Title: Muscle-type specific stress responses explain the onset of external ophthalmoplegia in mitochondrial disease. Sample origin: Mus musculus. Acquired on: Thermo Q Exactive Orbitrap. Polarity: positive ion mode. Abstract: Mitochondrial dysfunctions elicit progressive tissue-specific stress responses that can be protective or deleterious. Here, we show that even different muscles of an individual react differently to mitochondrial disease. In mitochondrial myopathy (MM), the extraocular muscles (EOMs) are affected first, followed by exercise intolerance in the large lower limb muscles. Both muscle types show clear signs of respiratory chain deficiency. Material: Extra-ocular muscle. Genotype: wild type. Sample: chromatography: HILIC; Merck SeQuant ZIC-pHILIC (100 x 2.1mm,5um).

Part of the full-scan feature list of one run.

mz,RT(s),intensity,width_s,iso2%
361.153,702,2.2e5,18,-
329.149,702,1.8e5,13,-
224.103,702,1.8e5,9,-
504.123,702,1.2e5,13,-
245.042,702,9.1e4,9,-
142.086,702,9.1e4,37,-
157.097,702,9.0e4,7,-
77.454,702,8.6e4,11,-
241.049,703,6.9e5,12,-
233.067,703,4.5e5,12,-
452.117,703,1.6e5,11,-
118.090,703,1.4e5,34,-
466.108,703,1.2e5,11,-
454.097,703,8.9e4,12,-
73.040,703,8.0e4,13,-
427.031,704,1.6e5,15,-
119.058,704,1.4e5,15,-
87.262,704,1.2e5,12,-
119.035,704,1.2e5,14,-
77.454,704,1.1e5,7,-
482.092,704,9.4e4,11,-
719.083,705,6.0e5,11,-
412.050,705,2.0e5,13,-
284.197,705,1.6e5,47,-
178.072,705,1.2e5,14,-
192.032,705,9.6e4,15,-
166.064,705,8.1e4,35,-
589.096,705,8.1e4,7,-
90.055,706,1.2e6,9,-
97.028,706,8.0e5,13,-
258.110,706,7.5e5,5,-
394.112,706,5.0e5,12,-
138.043,706,4.5e5,12,-
162.112,706,4.0e5,5,-
74.060,706,4.0e5,162,-
579.074,706,3.8e5,9,-
387.010,706,3.0e5,13,-
137.041,706,2.8e5,8,-
428.026,706,2.8e5,12,-
248.053,706,2.7e5,21,-
215.103,706,1.6e5,13,-
263.031,706,1.2e5,13,-
601.055,706,1.1e5,15,-
125.038,706,1.1e5,21,-
142.123,706,1.0e5,26,-
73.016,706,1.0e5,7,-
239.149,706,1.0e5,47,-
82.014,706,8.3e4,26,-
124.041,706,8.2e4,33,-
232.129,708,1.6e6,11,-
231.026,708,6.6e5,14,-
366.080,708,1.7e5,12,-
180.088,708,1.6e5,9,-
338.076,708,1.4e5,12,-
230.102,708,1.1e5,12,-
348.879,708,8.6e4,11,-
62.982,709,6.5e5,8,-
247.129,709,4.7e5,11,-
260.135,709,2.1e5,14,-
741.064,709,1.9e5,12,-
261.121,709,1.8e5,39,-
156.070,709,1.5e5,20,-
298.097,709,1.3e5,23,-
90.055,710,8.0e5,18,-
128.953,710,7.3e5,5,-
158.147,710,4.0e5,11,-
512.055,710,1.6e5,9,-
230.042,710,1.2e5,18,-
393.018,711,1.8e6,16,-
490.073,711,3.5e5,12,-
198.085,711,2.9e5,6,-
260.197,711,1.1e5,6,-
278.125,711,9.8e4,14,-
234.077,712,1.9e6,27,-
415.000,712,4.6e5,15,-
250.093,712,1.9e5,13,-
477.000,712,1.8e5,12,-
185.117,712,8.8e4,6,-
62.982,713,1.4e6,5,-
139.018,713,7.4e5,20,-
178.059,713,6.6e5,46,-
324.059,713,4.0e5,13,-
157.074,713,3.2e5,42,-
213.016,713,2.0e5,16,-
534.037,713,1.0e5,6,-
172.072,713,9.6e4,15,-
498.982,713,8.2e4,12,-
164.008,715,1.1e6,14,-
250.051,715,2.0e5,12,-
290.146,715,8.1e4,12,-
158.147,717,5.5e5,20,-
140.143,717,3.2e5,26,-
159.151,717,3.1e5,28,-
247.965,717,1.8e5,8,-
219.098,717,1.5e5,12,-
346.041,717,1.4e5,22,-
313.936,717,1.3e5,9,-
560.983,717,1.1e5,13,-
436.982,717,1.0e5,13,-
245.074,717,1.0e5,11,-
